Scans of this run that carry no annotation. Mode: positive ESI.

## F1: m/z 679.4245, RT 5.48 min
133.086(5), 153.099(4), 157.082(4), 163.113(4),
173.096(3), 177.113(6), 184.074(10), 195.114(3),
227.105(4), 347.201(3), 367.215(4), 453.254(3),
658.420(5), 676.774(3), 677.260(4), 677.420(15),
677.487(4), 679.421(100)

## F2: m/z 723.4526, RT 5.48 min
89.059(10), 115.076(7), 133.097(6), 171.100(5),
177.121(7), 184.078(8), 189.114(5), 199.172(5),
200.176(8), 207.138(4), 315.190(4), 399.238(4),
415.233(4), 706.428(4), 720.463(5), 721.406(8),
721.475(7), 723.448(100)

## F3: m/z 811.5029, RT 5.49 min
89.058(8), 133.085(7), 177.114(7), 184.084(5),
185.079(4), 193.115(4), 199.171(9), 227.136(8),
501.255(5), 587.869(4), 647.345(5), 807.516(7),
807.556(12), 808.500(7), 809.037(5), 809.441(7),
809.497(7), 811.504(100)

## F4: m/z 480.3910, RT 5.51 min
113.070(4), 114.056(3), 166.094(3), 199.108(3),
199.167(7), 200.104(15), 240.267(11), 249.147(5),
281.288(6), 282.275(4), 282.313(3), 337.272(10),
338.277(3), 350.318(50), 351.320(17), 478.283(5),
478.413(19), 480.391(100)

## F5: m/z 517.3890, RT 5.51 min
104.106(19), 124.999(8), 135.133(8), 155.115(9),
168.118(8), 177.113(8), 184.073(27), 185.082(6),
199.175(9), 219.166(10), 282.280(10), 419.234(7),
484.322(7), 500.311(7), 514.346(9), 515.287(15),
515.357(57), 517.385(100)

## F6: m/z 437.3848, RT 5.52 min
95.082(2), 114.056(2), 135.064(3), 135.115(2),
139.083(4), 155.081(2), 157.096(23), 158.122(2),
159.114(1), 200.140(2), 207.139(1), 281.293(2),
401.300(1), 435.205(1), 435.274(5), 435.316(8),
435.371(17), 437.386(100)

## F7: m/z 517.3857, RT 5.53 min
89.057(19), 98.105(14), 104.104(24), 124.998(17),
149.060(16), 155.067(16), 184.074(67), 215.177(13),
227.067(16), 240.264(14), 272.765(15), 330.161(14),
502.321(14), 514.362(22), 515.251(19), 515.304(78),
515.364(54), 517.391(100)

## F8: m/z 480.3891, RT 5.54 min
109.100(7), 124.009(4), 195.095(5), 200.102(17),
281.298(9), 291.206(6), 325.101(5), 337.276(17),
338.273(5), 339.292(5), 350.318(56), 351.322(22),
427.292(6), 445.297(4), 477.341(6), 478.407(27),
478.456(5), 480.389(100)

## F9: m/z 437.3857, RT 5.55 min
127.078(2), 139.086(3), 147.114(2), 155.080(1),
157.097(27), 158.099(3), 169.088(1), 191.171(2),
367.165(1), 378.178(2), 381.351(1), 394.343(1),
421.295(2), 435.238(2), 435.272(2), 435.316(11),
435.369(12), 437.385(100)

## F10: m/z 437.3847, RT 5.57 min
133.100(3), 155.078(2), 155.105(2), 157.096(36),
158.101(3), 161.134(2), 199.095(2), 200.142(4),
281.288(2), 282.286(2), 325.324(3), 329.185(2),
394.341(3), 401.313(2), 435.267(9), 435.320(9),
435.368(16), 437.384(100)

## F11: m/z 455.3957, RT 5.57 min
93.070(8), 97.098(10), 123.122(13), 157.094(34),
165.088(8), 174.121(12), 223.148(8), 282.279(62),
283.291(9), 304.135(9), 326.311(14), 437.249(10),
437.386(8), 438.365(10), 439.159(9), 453.317(9),
453.386(9), 455.397(100)

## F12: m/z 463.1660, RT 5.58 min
107.088(10), 133.087(11), 277.211(8), 282.270(7),
282.290(9), 377.086(8), 397.133(10), 422.134(9),
435.145(21), 436.148(14), 440.154(100), 441.161(21),
458.174(24), 460.281(16), 460.317(9), 460.792(12),
461.277(11), 461.336(18)

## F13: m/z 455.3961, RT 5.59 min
83.089(8), 101.065(9), 113.072(9), 119.080(9),
149.154(8), 156.069(9), 157.098(35), 165.092(8),
174.124(12), 269.215(8), 282.281(64), 283.285(24),
295.195(9), 299.146(13), 435.322(9), 438.371(8),
453.309(13), 455.394(100)

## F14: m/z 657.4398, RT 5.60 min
119.086(16), 133.100(17), 209.136(20), 213.124(20),
227.129(33), 240.251(19), 242.157(17), 259.165(32),
309.192(26), 313.275(32), 331.285(36), 333.205(15),
447.277(17), 469.243(16), 654.412(17), 654.509(17),
655.420(32), 657.437(100)

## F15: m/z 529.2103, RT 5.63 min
125.058(15), 133.103(26), 143.108(17), 150.100(12),
161.098(12), 238.122(15), 249.152(18), 267.107(13),
292.093(20), 293.094(16), 299.095(14), 343.247(20),
415.274(13), 437.352(14), 527.255(15), 527.332(50),
527.423(16), 529.212(100)

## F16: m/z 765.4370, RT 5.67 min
83.048(13), 89.057(11), 133.081(9), 147.118(9),
153.102(9), 267.160(15), 294.217(10), 300.151(9),
346.289(9), 351.195(11), 351.215(11), 476.212(10),
642.336(9), 695.633(10), 746.446(9), 761.473(14),
763.421(22), 765.435(100)

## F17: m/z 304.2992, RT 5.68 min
91.053(11), 95.087(5), 96.087(4), 124.988(4),
174.113(4), 179.183(4), 183.126(6), 212.236(16),
230.103(5), 244.211(4), 248.206(4), 264.146(5),
267.205(4), 273.126(4), 276.195(4), 283.184(4),
295.111(4), 304.301(100)

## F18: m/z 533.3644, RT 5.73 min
81.066(2), 111.078(2), 133.081(2), 135.081(2),
165.055(2), 177.117(2), 227.061(2), 282.280(4),
349.188(2), 361.220(2), 504.383(2), 513.308(3),
513.388(2), 513.443(3), 530.342(2), 531.364(31),
531.443(3), 533.365(100)

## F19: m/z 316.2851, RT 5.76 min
88.073(43), 97.104(4), 106.045(3), 106.085(100),
107.086(10), 158.107(3), 253.199(3), 255.232(30),
256.234(6), 298.275(7), 316.286(99)

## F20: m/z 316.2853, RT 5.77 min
88.074(34), 106.085(100), 107.088(5), 255.230(26),
256.236(4), 298.275(9), 316.286(99)

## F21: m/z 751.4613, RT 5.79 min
115.076(15), 133.084(27), 177.089(14), 223.146(11),
298.275(12), 325.322(32), 326.319(12), 339.207(12),
389.237(15), 403.252(13), 464.213(15), 748.437(16),
748.475(17), 748.522(13), 749.410(35), 749.455(39),
749.512(19), 751.464(100)

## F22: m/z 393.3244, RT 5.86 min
113.068(4), 114.054(5), 119.084(5), 125.099(4),
136.084(4), 138.051(5), 165.074(4), 209.107(5),
236.151(5), 263.115(6), 281.300(6), 306.289(4),
349.295(11), 353.059(5), 353.166(4), 390.916(5),
391.205(8), 393.323(100)

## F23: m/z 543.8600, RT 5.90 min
89.057(20), 107.084(8), 133.087(32), 144.075(7),
166.089(6), 177.113(29), 188.105(18), 254.142(7),
263.240(8), 265.158(7), 307.262(100), 308.266(22),
309.192(8), 526.346(12), 526.845(16), 541.302(8),
541.372(9), 542.331(9)

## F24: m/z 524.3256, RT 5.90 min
81.067(4), 89.057(11), 95.084(4), 133.085(11),
184.076(9), 185.081(4), 232.129(3), 245.226(3),
276.152(3), 307.262(53), 308.270(9), 309.278(4),
504.333(4), 521.332(18), 521.817(10), 522.310(4),
522.349(6), 524.324(100)

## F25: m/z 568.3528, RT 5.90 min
89.058(7), 125.097(5), 133.085(16), 166.090(8),
184.070(11), 254.146(5), 275.179(4), 307.263(58),
308.267(15), 363.250(5), 459.302(4), 548.357(5),
548.862(12), 565.302(6), 565.341(14), 565.855(9),
566.290(5), 568.350(100)

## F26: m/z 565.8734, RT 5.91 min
83.082(10), 85.099(11), 89.058(40), 95.086(14),
102.062(10), 133.084(36), 133.103(11), 147.113(10),
177.112(20), 184.067(11), 188.102(20), 265.168(11),
289.154(10), 307.262(100), 308.267(21), 548.858(16),
563.320(14), 563.357(15)

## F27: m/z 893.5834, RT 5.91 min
133.086(2), 307.267(4), 308.267(3), 325.321(3),
326.325(1), 393.317(1), 595.325(2), 667.341(1),
779.476(1), 780.473(1), 854.589(2), 872.600(1),
889.635(8), 890.550(1), 890.624(4), 891.529(1),
891.630(1), 893.583(100)

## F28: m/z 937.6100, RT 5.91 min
89.057(1), 133.088(1), 134.089(1), 246.231(1),
261.259(1), 307.263(4), 308.263(1), 325.321(2),
333.160(1), 440.340(1), 639.359(1), 823.498(1),
823.537(1), 933.560(1), 933.659(9), 934.665(5),
935.650(2), 937.610(100)

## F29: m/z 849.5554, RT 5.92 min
89.059(1), 97.100(1), 184.074(4), 185.079(1),
307.262(4), 308.265(2), 309.269(1), 325.272(1),
325.319(3), 326.312(2), 551.308(1), 623.319(1),
735.448(2), 736.461(1), 810.539(1), 845.608(5),
846.599(2), 849.558(100)

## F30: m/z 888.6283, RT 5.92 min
89.057(9), 133.086(10), 177.116(5), 245.231(3),
263.238(3), 289.252(4), 290.254(3), 307.264(88),
308.264(21), 309.273(4), 325.281(6), 325.322(15),
326.323(4), 333.281(5), 853.583(8), 872.600(3),
886.551(6), 888.628(100)
